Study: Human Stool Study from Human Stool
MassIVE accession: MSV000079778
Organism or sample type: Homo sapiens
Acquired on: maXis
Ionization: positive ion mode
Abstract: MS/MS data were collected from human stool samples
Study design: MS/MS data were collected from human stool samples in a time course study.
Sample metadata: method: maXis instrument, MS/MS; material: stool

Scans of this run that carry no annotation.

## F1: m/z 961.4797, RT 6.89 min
strong (>30%): 177.0597 411.1639 412.1688 537.2551 624.3190 785.4315 818.3812 819.3897 961.4812
medium (5-30%): 943.4857

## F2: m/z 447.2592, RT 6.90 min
strong (>30%): 145.0317 177.0588 309.2647
medium (5-30%): 145.1030 146.0347 179.0626 201.1681 205.1281 355.2689 385.0861

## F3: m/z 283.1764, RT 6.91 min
strong (>30%): 107.0529
medium (5-30%): 105.0716 108.0543 121.0680 123.0505 133.0689 147.0855 161.0978 176.1217 189.1309

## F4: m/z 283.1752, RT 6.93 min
strong (>30%): 107.0525
medium (5-30%): 105.0727 108.0556 133.0685 133.1016 135.1195 147.0828 148.0886 189.1323 193.0638

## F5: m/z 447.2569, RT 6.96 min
strong (>30%): 177.0591
medium (5-30%): 143.0891 145.1031 161.1422 168.1040 227.1807 253.1985 271.2081 309.2603 445.3152

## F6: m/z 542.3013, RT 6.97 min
strong (>30%): 162.1157
medium (5-30%): 163.1219 381.1902 383.1910 483.2232 484.2275
weak (<5%): 103.0432 136.0795 237.1496 382.1873

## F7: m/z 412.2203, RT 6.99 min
strong (>30%): 107.0534 121.0679 122.0721 147.0839 218.1574 264.1637 366.2120 412.2192
medium (5-30%): 202.1274 367.2157

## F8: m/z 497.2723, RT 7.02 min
strong (>30%): 121.0680 147.0844 190.1262 232.1741 338.1816 349.2199 380.2274 497.2711
medium (5-30%): 303.2107 381.2306

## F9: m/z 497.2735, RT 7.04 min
strong (>30%): 121.0667 147.0830 190.1276 232.1724 338.1795 349.2177 380.2266 497.2723
medium (5-30%): 149.0616 339.1812

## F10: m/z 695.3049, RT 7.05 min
strong (>30%): 177.0556 202.0888 327.1725
medium (5-30%): 124.0821 148.0768 253.0992 255.1243 325.1591 328.1804 391.1260

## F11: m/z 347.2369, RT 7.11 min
strong (>30%): 149.0734 175.0884 218.0829 221.0955 347.2367
medium (5-30%): 159.0686 176.0899 192.0680 287.2145 330.2131

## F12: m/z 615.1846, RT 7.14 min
strong (>30%): 615.1846
medium (5-30%): 133.0856 164.0731 166.0873 177.1162 304.1953 490.2295 556.1664 613.2470 613.3491

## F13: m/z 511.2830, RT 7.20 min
strong (>30%): 218.1550 363.2297 366.2086 367.2108 511.2794
medium (5-30%): 121.0663 147.0828 149.0600 219.1563 364.2316

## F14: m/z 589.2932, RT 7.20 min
strong (>30%): 147.0845 282.1484 430.2007 431.2074 441.2373
medium (5-30%): 121.0668 380.2234 381.2268 395.2375 589.3001

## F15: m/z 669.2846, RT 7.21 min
strong (>30%): 177.0552 180.1045 245.0686 246.0777 263.0801 395.1366 396.1464
medium (5-30%): 264.0842 285.1152 369.1450

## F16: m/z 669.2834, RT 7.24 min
strong (>30%): 177.0568 180.1031 246.0758 395.1392
medium (5-30%): 102.0696 183.1135 245.0692 255.1086 259.0973 335.1853

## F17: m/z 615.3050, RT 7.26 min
strong (>30%): 180.1024 490.2255
medium (5-30%): 162.1158 166.0856 282.1462 303.1738 342.1703 472.2133 491.2261 492.2287

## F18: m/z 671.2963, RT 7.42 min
strong (>30%): 246.0760 301.1551
medium (5-30%): 177.0550 248.0889 299.1395 302.1573 396.1428
weak (<5%): 247.0805 264.0855 273.1567

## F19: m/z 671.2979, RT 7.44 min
strong (>30%): 301.1544
medium (5-30%): 177.0556 246.0762 302.1585 396.1430
weak (<5%): 247.0778 248.0897 273.1588 299.1371 300.1408

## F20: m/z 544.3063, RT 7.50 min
strong (>30%): 162.1131
medium (5-30%): 163.1180 177.0536 301.1580 341.1879 383.2090 390.2007 485.2317 486.2247
weak (<5%): 103.0426

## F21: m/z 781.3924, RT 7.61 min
strong (>30%): 391.1142 413.2681
medium (5-30%): 133.1048 145.0296 366.1469 392.1183 393.1246 414.2718 415.2776 491.2301

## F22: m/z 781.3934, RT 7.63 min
strong (>30%): 391.1169
medium (5-30%): 177.0570 285.1192 366.1401 391.1677 392.1205 393.1278 413.2650 414.2727 415.2765

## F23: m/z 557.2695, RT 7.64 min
strong (>30%): 177.0549 266.1524 366.2081 411.2273 414.2057
medium (5-30%): 105.0687 218.1551 350.1740 365.2270 557.2701

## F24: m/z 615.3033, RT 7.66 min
strong (>30%): 149.0632 177.0568 301.1559 306.1505 307.1490 324.1594 325.1580 472.2133
medium (5-30%): 299.1388 473.2199

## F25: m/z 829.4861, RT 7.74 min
strong (>30%): 437.1931
medium (5-30%): 438.1977 439.1964
weak (<5%): 173.0829 177.0521 392.1087 393.1382 445.2172 457.3382 460.3376

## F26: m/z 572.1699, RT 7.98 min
strong (>30%): 177.0547 266.1530 380.2202 414.2078 415.2081 425.2430 426.2423
medium (5-30%): 121.0640 147.0828 285.1114

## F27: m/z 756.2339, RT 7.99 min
strong (>30%): 177.0554 391.1147
medium (5-30%): 245.0791 285.1122 369.1316 388.1080 392.1174 397.1118 425.0946 443.1044

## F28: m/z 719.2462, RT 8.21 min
strong (>30%): 177.0548 437.1942
medium (5-30%): 145.0290 147.0441 178.0582 229.0849 231.0658 259.0966 437.2569 438.1986

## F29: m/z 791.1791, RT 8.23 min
strong (>30%): 437.1937
medium (5-30%): 143.0484 177.0562 379.2839 425.0537 438.1994 453.1720 459.0780 599.0999 791.1794

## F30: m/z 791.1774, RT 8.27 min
strong (>30%): 437.1936
medium (5-30%): 177.0548 361.2293 377.2567 379.2809 438.1945 439.2074 458.0593 791.1750
weak (<5%): 641.1082

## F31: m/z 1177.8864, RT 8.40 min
strong (>30%): 357.2803
medium (5-30%): 339.2680 358.2831 375.2903 785.5927
weak (<5%): 359.2852 376.2927 393.3000 767.5817 786.5968

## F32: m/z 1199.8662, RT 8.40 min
strong (>30%): 415.2831
medium (5-30%): 416.2856 433.2929 807.5743 808.5784
weak (<5%): 417.2886 434.2968 809.5843

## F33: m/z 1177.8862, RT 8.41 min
strong (>30%): 357.2802
medium (5-30%): 339.2678 358.2829 375.2897 785.5933
weak (<5%): 359.2856 376.2913 393.2986 767.5828 786.5958

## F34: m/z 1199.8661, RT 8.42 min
strong (>30%): 415.2825
medium (5-30%): 413.2665 416.2855 433.2928 807.5731 808.5790
weak (<5%): 155.0721 417.2885 434.2962 809.5801

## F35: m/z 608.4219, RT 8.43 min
strong (>30%): 357.2787
medium (5-30%): 195.1380 358.2818 413.2391 429.2304 431.2483 432.2519 447.2432 449.2578 467.2684

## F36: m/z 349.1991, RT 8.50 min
strong (>30%): 349.1992
medium (5-30%): 107.0888 123.0478 135.1130 139.0061 159.0954 166.1187 197.1287 236.0842 244.0794

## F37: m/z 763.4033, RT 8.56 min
strong (>30%): 349.1991 437.1927
medium (5-30%): 277.1814 350.2031 371.1799 438.1945
weak (<5%): 303.1204 377.2672 437.2724 439.2079

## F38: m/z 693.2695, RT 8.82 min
strong (>30%): 177.0572 257.0800 285.1071
medium (5-30%): 145.0316 159.0778 178.0594 197.0597 231.0687 259.0906 437.1926

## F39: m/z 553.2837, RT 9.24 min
strong (>30%): 525.2932 553.2825
medium (5-30%): 113.0615 155.0119 189.0844 201.1660 313.2703 325.1758 452.2241 523.2729

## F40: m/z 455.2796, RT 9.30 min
strong (>30%): 155.0109
medium (5-30%): 98.9851 159.1004 165.0892 173.0210 201.1693 259.9850 366.2744 421.1993 453.2966

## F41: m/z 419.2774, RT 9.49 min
strong (>30%): 419.2746
medium (5-30%): 161.1298 171.1204 189.1672 293.1044 303.2329 317.2431 331.2160 341.2400 377.1979

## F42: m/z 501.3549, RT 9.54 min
strong (>30%): 499.3688 501.3539
medium (5-30%): 105.0725 150.1340 198.9929 254.9677 379.0043 416.3218 431.2389 469.3719

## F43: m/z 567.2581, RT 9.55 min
strong (>30%): 293.2101 539.2688 567.2609
medium (5-30%): 239.0680 294.2148 309.0588 321.2448 482.2449 495.2340 565.2426

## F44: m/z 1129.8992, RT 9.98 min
strong (>30%): 359.2956
medium (5-30%): 341.2839 360.2982
weak (<5%): 149.1331 195.1378 223.1692 249.1850 323.2733 342.2875 361.3008

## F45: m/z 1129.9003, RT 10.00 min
strong (>30%): 359.2956
medium (5-30%): 341.2841 360.2984
weak (<5%): 149.1323 177.1644 195.1380 249.1854 263.2004 323.2731 342.2870

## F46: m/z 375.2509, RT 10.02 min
strong (>30%): 375.2484
medium (5-30%): 121.1023 137.1350 145.1024 147.1177 151.1129 173.1351 227.1787 347.2571 359.2993

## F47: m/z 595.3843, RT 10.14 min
strong (>30%): 301.1417 319.2239 595.3796
medium (5-30%): 149.0256 257.1507 279.2294 299.1430 302.1466 317.2100 320.2239

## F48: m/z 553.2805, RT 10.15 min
strong (>30%): 551.3519 553.2796
medium (5-30%): 509.2517 525.2831 551.2614
weak (<5%): 177.0738 301.1369 408.2096 465.2263 537.2685

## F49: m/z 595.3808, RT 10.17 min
strong (>30%): 301.1413 319.2234 320.2336 595.3809
medium (5-30%): 121.1039 155.0099 243.1216 302.1491 317.2081 321.2391

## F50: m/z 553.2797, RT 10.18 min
strong (>30%): 553.2810
medium (5-30%): 465.2375 509.2528 525.2879 526.2794 551.3530
weak (<5%): 301.1377 510.2526 535.2778 536.2695

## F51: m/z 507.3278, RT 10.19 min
strong (>30%): 507.3274
medium (5-30%): 142.0608 179.1589 191.1089 353.1963 402.2909 407.3260 416.2523 421.2286 505.3582

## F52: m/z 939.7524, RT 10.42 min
strong (>30%): 357.2315 639.4878 640.4905
medium (5-30%): 339.2202 358.2350 375.2415 641.4925
weak (<5%): 340.2234 376.2438 642.4952

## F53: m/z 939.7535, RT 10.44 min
strong (>30%): 357.2321 639.4883 640.4913
medium (5-30%): 339.2211 340.2241 358.2345 375.2423 641.4944
weak (<5%): 376.2470 643.4735

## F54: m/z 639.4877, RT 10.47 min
strong (>30%): 339.2198 357.2314
medium (5-30%): 321.2119 323.2566 337.2713 340.2248 343.2220 358.2346 375.2414 639.4863

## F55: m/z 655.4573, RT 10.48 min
strong (>30%): 336.1763 337.1814 355.1920
medium (5-30%): 271.0823 338.1860 339.1822 353.1833 354.1908 356.1964 359.2552

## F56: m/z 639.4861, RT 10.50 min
strong (>30%): 321.2092 339.2214 343.2226 357.2306 375.2412
medium (5-30%): 323.2511 337.2712 340.2245 358.2363 639.4809

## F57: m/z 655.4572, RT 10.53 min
strong (>30%): 336.1754 337.1806 355.1918 371.1863
medium (5-30%): 271.0834 321.2389 339.1814 356.1966 357.1962 359.2554

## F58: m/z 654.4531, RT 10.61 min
strong (>30%): 336.1742 337.1807 339.1834 351.2495 355.1917
medium (5-30%): 354.1889 356.1934 357.1942 371.1883 373.1897

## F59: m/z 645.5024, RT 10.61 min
strong (>30%): 345.2375
medium (5-30%): 287.2747 323.2562 323.2904 324.2965 343.2212 344.2281 346.2400
weak (<5%): 321.2399 345.1917

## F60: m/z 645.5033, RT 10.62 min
strong (>30%): 345.2369 346.2393
medium (5-30%): 110.1089 149.1332 321.2391 323.2966 343.2211 344.2273 347.2087 347.2477

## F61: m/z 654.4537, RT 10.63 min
strong (>30%): 336.1755 337.1817 355.1916 356.1976
medium (5-30%): 338.1832 339.1823 351.2520 353.1798 354.1888 371.1887

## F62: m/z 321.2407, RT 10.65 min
strong (>30%): 321.2377
medium (5-30%): 121.1016 133.1031 139.1119 163.1461 177.1606 185.1313 201.1630 247.2408 287.2384

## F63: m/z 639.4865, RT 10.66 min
strong (>30%): 343.2217
medium (5-30%): 299.2582 321.2389 337.2054 339.2181 341.2019 344.2247 355.2156 357.2261 373.2248

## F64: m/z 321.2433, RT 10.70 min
strong (>30%): 287.2351 321.2404
medium (5-30%): 107.0880 109.1040 133.0984 151.1084 173.1352 201.1642 265.2560 269.2221

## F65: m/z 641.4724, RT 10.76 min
strong (>30%): 343.2211
medium (5-30%): 299.2562 321.2386 341.2119 344.2264 345.2366
weak (<5%): 165.1610 169.1173 245.2281 281.2461

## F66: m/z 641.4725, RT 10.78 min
strong (>30%): 343.2209
medium (5-30%): 299.2549 321.2395 341.2075 344.2275 345.2369
weak (<5%): 268.1078 281.2404 322.2387 354.1879

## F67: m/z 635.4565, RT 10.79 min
strong (>30%): 321.2400 337.2069 355.2148 356.2221 373.2256 635.4536
medium (5-30%): 322.2435 328.2343 335.1259 374.2332

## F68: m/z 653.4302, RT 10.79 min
strong (>30%): 353.1737 371.1888 373.1889
medium (5-30%): 215.0554 271.0839 352.1727 355.1791 372.1912 374.1906 375.1834

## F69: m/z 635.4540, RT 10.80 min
strong (>30%): 321.2396 337.2046 355.2154 356.2187 373.2264 635.4548
medium (5-30%): 322.2433 335.1287 338.2134 339.2008

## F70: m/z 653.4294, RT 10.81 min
strong (>30%): 215.0565 352.1696 353.1759 355.1780 371.1872 373.1891 375.1845
medium (5-30%): 271.0818 372.1904 653.4235

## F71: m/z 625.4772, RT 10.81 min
strong (>30%): 321.2385 327.2286
medium (5-30%): 322.2419 323.2460 328.2324 329.2390 622.0264
weak (<5%): 324.2473 325.2151 623.0302

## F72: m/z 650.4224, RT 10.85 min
strong (>30%): 321.2400 353.1743 370.1883 371.1863
medium (5-30%): 271.0830 322.2461 327.2268 350.2639 352.1728 373.1855

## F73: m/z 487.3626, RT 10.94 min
strong (>30%): 355.2166 487.3604
medium (5-30%): 111.0496 161.1274 189.1669 274.1826 332.2045 337.2024 343.2212 485.3716

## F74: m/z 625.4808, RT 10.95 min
strong (>30%): 321.2398 327.2290
medium (5-30%): 322.2402 325.2108 328.2317 622.0275 623.0313
weak (<5%): 323.2447 329.2397 623.3743

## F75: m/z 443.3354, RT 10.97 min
strong (>30%): 165.0915 443.3338
medium (5-30%): 109.0997 135.1253 145.0981 146.0244 177.1638 235.8425 337.3142 338.2105

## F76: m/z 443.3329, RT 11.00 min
strong (>30%): 443.3329
medium (5-30%): 105.0765 120.9859 145.0150 165.0893 183.0431 219.9177 300.2844 337.2019 373.2286

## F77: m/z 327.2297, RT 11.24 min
strong (>30%): 327.2290
medium (5-30%): 145.1086 149.0523 190.0846 198.1360 263.1483 267.1567 285.1703 285.2112 325.2097

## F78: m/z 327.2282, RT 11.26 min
strong (>30%): 327.2288
medium (5-30%): 91.0567 131.0041 174.9879 199.0966 267.1654 285.1765 303.1838 325.1703 325.2136

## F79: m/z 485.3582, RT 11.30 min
strong (>30%): 485.3574
medium (5-30%): 119.0867 130.0638 137.1605 154.9010 273.0810 317.1764 320.6801 377.1912 467.3454

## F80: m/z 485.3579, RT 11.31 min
strong (>30%): 485.3623
medium (5-30%): 111.0790 150.1048 157.0983 160.1248 162.0243 175.0957 187.0323 192.1851 427.2787

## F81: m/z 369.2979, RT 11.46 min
strong (>30%): 145.0292 177.0565 178.0568 185.0110 189.0075 328.2325 369.2928
medium (5-30%): 161.0580 240.2686 327.2289

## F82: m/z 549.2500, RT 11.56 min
strong (>30%): 521.2551 549.2484
medium (5-30%): 305.2429 420.2321 421.2385 434.2020 493.2582 508.2488 522.2636 523.2621

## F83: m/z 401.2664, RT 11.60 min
strong (>30%): 401.2661
medium (5-30%): 93.0706 113.0617 123.1203 149.1296 174.9510 183.1129 258.2259 287.2838 301.2460

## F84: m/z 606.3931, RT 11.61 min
strong (>30%): 122.0598 128.0532 174.0583 189.0689 191.0849 192.0867 323.1039 327.2285 388.3163
medium (5-30%): 284.2955

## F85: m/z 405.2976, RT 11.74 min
strong (>30%): 405.2959
medium (5-30%): 169.0241 179.1005 233.1913 237.0407 252.1190 262.2523 290.0498 317.1946 398.9452

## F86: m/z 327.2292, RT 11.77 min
strong (>30%): 327.2320
medium (5-30%): 147.0833 147.1195 163.1549 169.0959 173.1277 189.0976 209.1032 232.9304 281.1816

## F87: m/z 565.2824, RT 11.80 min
strong (>30%): 563.2657 565.2808
medium (5-30%): 178.8189 252.0499 286.2206 417.9988 504.2421 507.2400 539.2802 562.4200

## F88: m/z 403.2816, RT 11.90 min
strong (>30%): 403.2794
medium (5-30%): 95.0892 134.9626 217.0705 237.1785 317.9948 337.2007 341.1878 401.1995 401.2668

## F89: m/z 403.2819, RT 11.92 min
strong (>30%): 403.2804
medium (5-30%): 95.0853 98.9892 123.1159 133.1008 173.0788 199.0291 201.0195 343.2552 401.2644

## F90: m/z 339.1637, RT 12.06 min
strong (>30%): 130.9997 140.9862 143.0011 155.0022 170.9939 174.9902 185.0121 187.0075 189.0038 199.0054

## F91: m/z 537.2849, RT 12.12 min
strong (>30%): 509.2967 537.2854
medium (5-30%): 145.0835 161.1334 311.2137 336.1764 403.2846 510.2990 535.3276 535.3987

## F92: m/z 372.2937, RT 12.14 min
strong (>30%): 240.2688 241.2735
medium (5-30%): 145.0298 177.0551 178.0563 279.1289 298.2736 331.2092 331.2490 334.1786

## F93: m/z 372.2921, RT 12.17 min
strong (>30%): 240.2673
medium (5-30%): 177.0594 189.0122 199.0256 241.2692 267.7859 286.1131 298.2758 310.3112 334.1653

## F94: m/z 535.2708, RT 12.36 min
strong (>30%): 535.2693
medium (5-30%): 463.2865 476.2592
weak (<5%): 165.0940 268.9395 395.0809 396.0847 413.0903 507.2707 533.3692

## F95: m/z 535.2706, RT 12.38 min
strong (>30%): 535.2706
medium (5-30%): 254.9254 311.2222 463.2835
weak (<5%): 286.9524 300.9761 325.0061 377.0782 395.0800 507.2705

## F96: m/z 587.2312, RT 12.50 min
strong (>30%): 587.2294
medium (5-30%): 455.2225 456.2194 457.2417 482.2028 483.2250 513.2306 527.2136 543.2313 585.4105

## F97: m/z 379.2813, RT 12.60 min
strong (>30%): 153.0222 167.0367 170.9949 174.9910 181.0527 185.0109 189.0051 195.0680 199.0012 199.0270

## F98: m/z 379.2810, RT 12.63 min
strong (>30%): 130.9993 157.0168 170.9959 174.9893 184.9861 185.0111 189.0062 199.0024 199.0251 203.0214

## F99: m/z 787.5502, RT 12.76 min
strong (>30%): 184.0730 787.5499
medium (5-30%): 160.0797 317.0494 395.2564 396.2625 405.2913 414.0822 457.3321 757.4335

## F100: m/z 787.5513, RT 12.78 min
strong (>30%): 787.5500
medium (5-30%): 121.0735 184.0763 279.2321 395.2582 405.0835 406.3264 407.3284 428.1562 431.0966
